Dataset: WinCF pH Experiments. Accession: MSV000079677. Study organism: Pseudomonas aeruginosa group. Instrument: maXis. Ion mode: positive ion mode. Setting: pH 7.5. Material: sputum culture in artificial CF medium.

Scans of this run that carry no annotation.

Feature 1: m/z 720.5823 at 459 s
m/z	184.073	577.524	578.520	186.077	180.900	396.223	424.302	124.959	139.057	393.158	151.144	371.208	149.137	236.122	718.537	58.910	323.253	265.269	422.278	86.101	185.080	605.549	349.238	511.170	418.207	575.497	147.020	264.269
rel. int.	100.0	16.5	15.7	14.4	9.9	9.9	9.9	9.8	9.3	9.3	9.0	8.7	8.3	8.2	8.2	8.0	7.9	7.8	7.8	7.7	7.7	7.6	7.2	7.2	7.1	7.1	6.9	6.9

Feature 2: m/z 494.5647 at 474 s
m/z	494.562	225.128	265.169	201.084	97.124	147.076	309.210	448.383	181.097	338.987	280.125	291.232	217.042	355.113	447.348	141.073	291.060	347.290	96.077	184.071	282.212	439.849	270.315	182.099	243.277	439.808	123.114	453.143
rel. int.	100.0	12.8	12.8	12.0	11.8	11.6	11.6	11.6	10.9	10.9	10.7	10.5	10.1	10.1	10.1	9.9	9.8	9.8	9.6	9.4	9.4	9.4	9.2	9.0	9.0	9.0	8.8	8.8

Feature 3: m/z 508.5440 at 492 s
m/z	508.543	184.073	282.312	254.287	287.317	295.194	124.082	283.137	257.266	175.073	160.117	285.295	409.362	230.242	136.123	375.247	189.088	149.025	140.059	272.965	109.101	116.110	337.155	363.189	256.167	256.273	350.140	164.924
rel. int.	100.0	17.5	16.5	11.7	11.7	11.7	10.8	10.8	10.6	10.1	9.8	9.8	9.8	9.5	9.3	9.3	9.1	9.0	8.7	8.3	8.0	8.0	8.0	8.0	7.9	7.9	7.9	7.7

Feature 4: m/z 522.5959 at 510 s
m/z	522.596	184.071	95.084	351.242	190.076	182.118	270.325	217.126	201.981	466.995	473.353	228.138	347.223	156.011	306.099	197.043	186.139	227.232	124.085	281.141	515.380	205.132	186.074	331.250	140.064	207.139	278.216	291.141
rel. int.	100.0	18.7	10.9	10.7	10.6	10.4	10.4	9.8	9.6	9.6	9.4	9.3	9.3	9.1	9.1	9.0	8.8	8.8	8.7	8.7	8.7	8.3	8.0	8.0	7.9	7.9	7.7	7.7

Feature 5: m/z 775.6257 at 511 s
m/z	184.072	185.079	633.582	632.571	306.315	379.298	495.569	327.196	168.064	97.101	375.286	454.481	204.086	239.140	613.593	497.352	205.107	500.453	633.613	124.998	249.209	406.296	675.647	712.682	144.935	631.584	663.456	130.841
rel. int.	100.0	20.5	15.7	12.9	10.6	10.6	10.0	9.6	9.4	9.2	9.0	8.9	8.5	8.4	8.4	8.2	8.1	8.1	8.1	8.0	8.0	8.0	7.8	7.7	7.6	7.6	7.6	7.4

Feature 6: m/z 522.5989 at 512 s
m/z	522.598	125.094	251.167	258.001	264.274	133.082	223.111	184.074	271.326	200.107	253.154	293.238	266.265	295.175	475.341	286.083	177.163	311.118	270.314	520.579	106.060	428.975	197.113	433.288	124.843	113.095	163.112	266.161
rel. int.	100.0	14.0	13.4	13.4	13.0	12.5	12.5	11.5	11.5	11.1	10.9	10.9	10.5	10.5	10.3	10.1	9.9	9.9	9.7	9.7	9.5	9.5	9.3	9.3	9.1	8.7	8.7	8.7

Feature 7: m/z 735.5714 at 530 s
m/z	184.073	185.076	454.500	735.563	591.578	593.581	597.515	90.111	101.096	104.122	549.474	299.163	591.534	592.524	183.949	357.278	313.266	160.077	292.170	735.580	98.982	333.276	376.283	309.287	359.263	399.176	496.371	618.616
rel. int.	100.0	14.5	6.3	5.4	5.0	4.7	4.4	4.2	4.0	3.9	3.8	3.7	3.7	3.7	3.6	3.6	3.5	3.4	3.4	3.4	3.3	3.3	3.3	3.2	3.2	3.2	3.2	3.1

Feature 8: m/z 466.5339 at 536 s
m/z	466.532	242.289	257.202	191.006	147.109	129.101	212.242	124.087	118.087	175.068	447.305	228.210	317.290	262.183	134.996	163.112	98.006	206.041	452.352	107.047	179.136	167.040	153.125	270.311	387.158	152.000	245.224	336.156
rel. int.	100.0	12.8	12.1	10.9	10.0	9.9	9.4	9.2	9.0	9.0	9.0	8.9	8.7	8.3	7.7	7.7	7.6	7.6	7.4	7.3	7.3	7.1	7.0	7.0	7.0	6.8	6.7	6.7

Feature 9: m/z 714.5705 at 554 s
m/z	184.071	577.523	89.059	575.507	177.114	576.498	433.330	319.184	553.437	333.079	98.138	281.271	118.089	355.176	389.253	346.194	348.290	219.225	534.369	138.050	188.097	349.148	266.280	329.151	666.474	215.043	568.279	133.090
rel. int.	100.0	51.2	42.0	39.1	24.6	22.0	20.3	18.4	18.1	16.7	15.7	15.5	15.2	14.7	14.7	14.5	14.5	14.2	14.2	14.0	14.0	13.8	13.5	13.5	13.5	13.3	13.3	13.0

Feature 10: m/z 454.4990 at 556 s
m/z	454.499	452.481	254.285	282.310	230.245	452.534	177.123	226.254	259.285	343.345	357.319	203.139	350.104	284.330	322.014	417.369	86.094	184.028	98.973	452.420	123.119	184.073	320.301	161.130	185.035	225.167	231.124	452.310
rel. int.	100.0	21.2	17.6	16.9	16.0	16.0	15.1	14.7	14.7	14.4	14.2	13.1	13.1	12.9	12.9	12.4	12.2	12.2	12.0	12.0	11.7	11.7	11.7	11.5	11.5	11.5	11.5	11.5

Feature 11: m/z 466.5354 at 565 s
m/z	466.535	242.279	157.084	308.333	217.089	119.087	363.304	125.070	338.991	214.254	315.276	86.087	109.097	109.062	187.118	191.175	95.086	271.130	404.360	277.021	118.089	244.261	246.288	327.258	184.074	239.196	207.085	243.299
rel. int.	100.0	10.0	5.5	5.3	5.2	4.7	4.7	4.6	4.6	4.4	4.4	4.3	4.3	4.3	4.1	4.0	3.9	3.9	3.9	3.8	3.7	3.7	3.7	3.7	3.7	3.7	3.5	3.5

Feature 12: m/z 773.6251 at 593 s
m/z	184.073	264.267	494.566	574.552	633.582	592.567	630.552	632.578	629.533	773.622	282.280	755.624	576.560	631.569	628.540	185.078	495.579	754.623	158.136	575.555	496.583	162.100	207.135	265.259	341.329	125.974	447.353	367.337
rel. int.	100.0	17.1	13.6	11.0	10.4	10.1	8.4	7.3	6.9	6.8	6.5	6.4	6.3	6.3	6.3	5.6	5.3	5.3	5.2	4.8	4.6	4.5	4.5	4.5	4.5	4.4	4.4	4.2

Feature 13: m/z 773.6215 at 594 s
m/z	184.072	574.556	185.076	264.267	265.269	575.554	252.266	494.563	592.566	628.536	633.582	754.620	247.237	604.531	593.582	106.079	482.526	578.575	282.273	166.062	277.288	135.116	635.593	163.104	419.347	160.125	361.173	364.322
rel. int.	100.0	18.3	17.8	13.2	10.0	9.1	8.5	8.3	8.3	7.9	6.7	6.4	6.1	5.5	5.2	5.2	5.2	5.1	4.7	4.6	4.5	4.4	4.4	4.4	4.4	4.3	4.3	4.3

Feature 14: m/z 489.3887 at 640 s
m/z	489.388	289.928	87.102	487.414	119.081	417.296	397.359	121.096	317.284	285.148	245.097	487.180	446.373	486.312	249.141	343.223	486.489	377.268	333.163	445.248	486.535	325.258	385.392	124.087	207.133	428.361	446.256	89.057
rel. int.	100.0	81.1	80.0	80.0	74.4	70.0	68.9	67.8	67.8	65.6	62.3	62.3	61.1	60.0	58.9	58.9	58.9	57.8	55.6	55.6	55.6	53.4	52.2	50.0	50.0	47.8	47.8	46.7

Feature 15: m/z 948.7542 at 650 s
m/z	663.452	607.387	664.453	780.560	608.395	166.094	283.148	124.097	285.129	721.469	289.174	783.554	758.561	291.197	285.014	282.277	577.533	118.082	286.085	665.464	685.442	291.276	551.323	781.560	137.052	286.213	662.882	281.194
rel. int.	100.0	49.0	40.2	28.8	28.5	23.5	23.5	23.1	22.3	19.6	19.2	18.5	18.3	17.9	17.1	16.5	14.6	14.2	13.7	13.7	13.7	13.3	13.3	13.1	12.9	12.9	12.9	12.7

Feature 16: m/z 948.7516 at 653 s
m/z	663.455	664.453	289.175	607.389	665.457	608.401	286.269	607.448	284.203	551.333	135.121	188.231	780.555	284.147	281.164	318.297	281.141	457.461	556.743	167.127	184.074	880.844	288.252	782.565	287.240	312.191	117.925	253.182
rel. int.	100.0	51.0	21.5	17.6	16.2	16.1	15.5	14.7	14.0	13.8	12.6	12.6	12.4	11.9	11.7	11.3	11.0	10.6	10.1	9.8	9.8	9.6	9.4	9.4	9.2	9.2	9.1	8.9

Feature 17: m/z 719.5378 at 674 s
m/z	184.073	577.515	578.522	579.533	576.509	575.500	717.589	421.270	580.520	717.511	482.533	717.805	573.984	117.084	454.487	101.070	171.176	463.355	663.465	235.996	293.206	386.805	185.077	334.317	362.931	437.197	579.584	223.116
rel. int.	100.0	61.7	38.8	24.8	22.7	20.8	14.8	13.8	13.5	13.4	11.6	10.8	10.7	9.6	9.4	9.0	9.0	9.0	9.0	8.9	8.9	8.9	8.8	8.6	8.5	8.3	8.1	7.8

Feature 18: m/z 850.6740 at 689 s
m/z	850.674	184.072	185.079	781.546	723.479	510.565	511.561	782.558	126.143	86.098	603.526	497.545	324.294	153.999	186.072	652.738	100.113	443.392	162.957	164.015	250.187	339.298	390.266	522.610	670.809	483.427	686.626	848.566
rel. int.	100.0	10.7	8.6	6.5	6.4	5.9	5.9	5.8	5.0	4.9	4.9	4.8	4.7	4.6	4.6	4.5	4.3	4.3	4.1	4.1	4.1	4.1	4.1	4.1	4.1	4.1	4.1	4.0

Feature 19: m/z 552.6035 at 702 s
m/z	550.620	254.284	282.312	534.557	298.306	464.524	550.715	535.562	270.284	511.559	520.570	510.555	255.282	284.294	283.263	549.552	271.318	494.563	149.020	177.017	452.476	509.555	397.421	279.164	319.308	226.247	369.390	137.138
rel. int.	100.0	46.9	30.1	24.4	22.0	21.6	20.7	20.4	18.8	17.7	16.3	15.6	15.1	14.4	14.2	13.9	13.7	13.5	13.4	13.0	13.0	12.8	12.0	11.6	11.6	11.2	11.1	10.7

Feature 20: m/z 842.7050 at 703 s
m/z	184.075	662.648	264.268	840.639	644.635	282.278	645.631	292.299	646.643	265.267	683.639	781.547	664.631	83.095	494.566	825.716	208.141	632.633	824.694	185.073	347.256	151.146	840.830	120.848	642.612	633.639	120.037	125.000
rel. int.	100.0	65.5	51.3	37.4	35.4	33.8	33.1	32.9	32.9	30.0	26.0	22.7	20.6	20.3	19.9	19.9	19.6	19.4	18.9	18.7	18.7	18.2	18.2	17.3	16.8	16.6	15.8	15.8

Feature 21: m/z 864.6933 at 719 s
m/z	864.687	862.667	184.069	495.569	482.536	605.544	607.549	311.300	249.128	132.100	391.359	95.082	125.001	473.172	283.022	475.471	780.549	379.283	564.510	341.308	551.499	212.170	662.593	571.470	700.656	275.197	494.567	703.680
rel. int.	100.0	28.9	22.9	20.1	19.0	19.0	16.4	12.5	12.3	12.1	11.5	11.4	10.6	10.2	10.1	10.1	10.1	9.9	9.7	9.5	9.5	9.3	9.3	9.1	9.1	8.9	8.8	8.8

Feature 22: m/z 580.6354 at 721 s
m/z	536.576	537.578	254.284	282.315	492.552	580.638	493.558	510.572	284.292	268.301	85.101	538.598	130.164	237.225	249.197	563.626	90.996	578.630	282.287	450.312	123.057	146.079	217.091	299.314	405.222	577.562	123.114	261.260
rel. int.	100.0	71.7	52.7	37.8	31.6	25.7	24.5	17.3	16.9	16.7	16.2	16.2	15.2	15.0	14.8	14.6	13.5	13.5	13.1	12.9	12.7	12.2	12.2	12.0	11.8	11.8	11.6	11.6

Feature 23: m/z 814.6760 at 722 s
m/z	184.073	264.267	617.602	616.602	634.612	185.074	796.661	265.272	604.597	371.371	252.268	282.280	618.614	616.652	636.621	635.620	121.102	605.595	797.675	253.272	264.315	278.293	799.662	247.240	86.096	812.677	370.367	656.614
rel. int.	100.0	37.8	20.7	16.0	13.9	13.9	11.7	9.5	9.4	9.0	8.5	7.9	5.7	5.5	5.1	4.5	4.0	4.0	3.7	3.7	3.7	3.7	3.6	3.5	3.5	3.5	3.4	3.3

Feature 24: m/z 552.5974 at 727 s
m/z	550.629	282.314	464.512	254.285	283.313	269.309	226.249	255.284	288.293	240.285	281.251	309.325	90.973	492.544	268.319	283.268	132.095	149.025	519.835	81.068	438.508	96.040	109.074	110.077	265.124	267.213	310.343	549.623
rel. int.	100.0	63.2	55.0	41.9	26.4	25.3	20.7	18.7	18.7	18.2	17.6	17.6	17.4	17.4	17.1	17.1	16.6	16.6	16.4	16.1	16.1	15.9	15.6	15.6	15.6	15.6	15.6	15.6

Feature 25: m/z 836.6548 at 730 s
m/z	836.660	184.071	832.695	104.106	780.568	185.078	522.613	834.597	536.573	575.495	179.104	654.631	830.395	98.984	299.296	776.603	86.095	146.981	360.221	264.269	443.157	797.672	184.102	205.103	215.159	782.581	185.110	189.107
rel. int.	100.0	91.9	10.6	10.2	9.2	8.2	8.2	8.2	7.5	7.3	7.1	7.1	7.1	7.0	6.9	6.9	6.8	6.8	6.8	6.4	6.4	6.4	6.3	6.3	6.1	6.1	6.0	5.9

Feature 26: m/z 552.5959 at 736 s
m/z	550.623	283.314	282.314	226.255	464.516	492.542	298.305	254.285	494.525	534.560	113.057	270.272	285.101	95.084	283.253	509.537	84.081	151.146	284.290	280.015	518.652	268.300	296.286	299.358	445.453	534.751	549.604	550.465
rel. int.	100.0	40.3	29.1	27.1	17.4	17.2	15.0	13.6	12.5	12.1	11.8	11.8	11.0	10.7	10.4	10.4	10.2	10.2	10.1	9.9	9.6	9.4	9.4	9.4	9.4	9.4	9.1	9.1

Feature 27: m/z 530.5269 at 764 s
m/z	530.534	528.552	528.506	185.132	399.239	379.294	90.974	124.090	226.251	204.219	527.440	233.107	378.207	321.239	525.015	121.100	170.117	485.418	515.480	355.296	260.179	296.145	509.576	205.110	271.306	528.615	363.330	301.147
rel. int.	100.0	56.1	52.3	38.0	33.3	32.9	32.5	31.6	27.9	27.4	27.4	25.3	24.9	23.6	23.6	23.2	23.2	23.2	23.2	21.9	21.5	21.5	21.1	20.7	20.7	20.7	20.3	19.8

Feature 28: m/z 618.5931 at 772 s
m/z	264.267	616.560	618.592	282.278	110.071	252.270	508.545	291.228	252.140	111.091	101.074	604.580	124.084	375.301	508.675	110.922	264.316	312.314	569.029	133.082	283.282	265.273	349.111	616.783	284.290	340.351	243.125	489.402
rel. int.	100.0	35.6	27.8	23.0	22.8	21.2	19.1	17.3	14.4	13.9	13.0	13.0	12.7	12.1	11.9	11.6	11.6	11.6	11.6	11.1	11.1	10.9	10.7	10.5	10.3	10.3	10.0	9.8

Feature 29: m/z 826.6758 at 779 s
m/z	184.074	264.270	808.653	628.601	629.598	646.599	321.297	809.655	463.214	283.281	766.562	767.497	130.905	104.104	189.118	823.661	97.986	265.272	319.163	689.601	617.537	647.678	252.268	508.543	631.701	824.680	264.322	275.196
rel. int.	100.0	34.9	24.1	22.8	22.4	17.1	15.4	14.6	14.0	13.9	13.9	13.7	12.9	12.7	12.5	12.5	12.1	12.0	11.8	11.8	11.6	11.6	11.4	11.2	11.2	11.2	10.8	10.8

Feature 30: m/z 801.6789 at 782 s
m/z	184.072	661.612	185.075	622.622	620.598	602.582	264.269	797.628	621.604	508.542	799.717	619.517	86.096	591.604	105.004	603.576	294.246	143.146	590.584	482.547	687.604	309.291	291.222	293.227	604.569	97.095	198.219	296.336
rel. int.	100.0	19.4	15.6	14.0	13.9	13.0	12.9	12.6	12.4	12.2	12.0	11.3	11.1	11.0	10.9	10.9	10.3	10.1	9.8	9.4	9.4	9.3	8.8	8.8	8.8	8.7	8.5	8.1
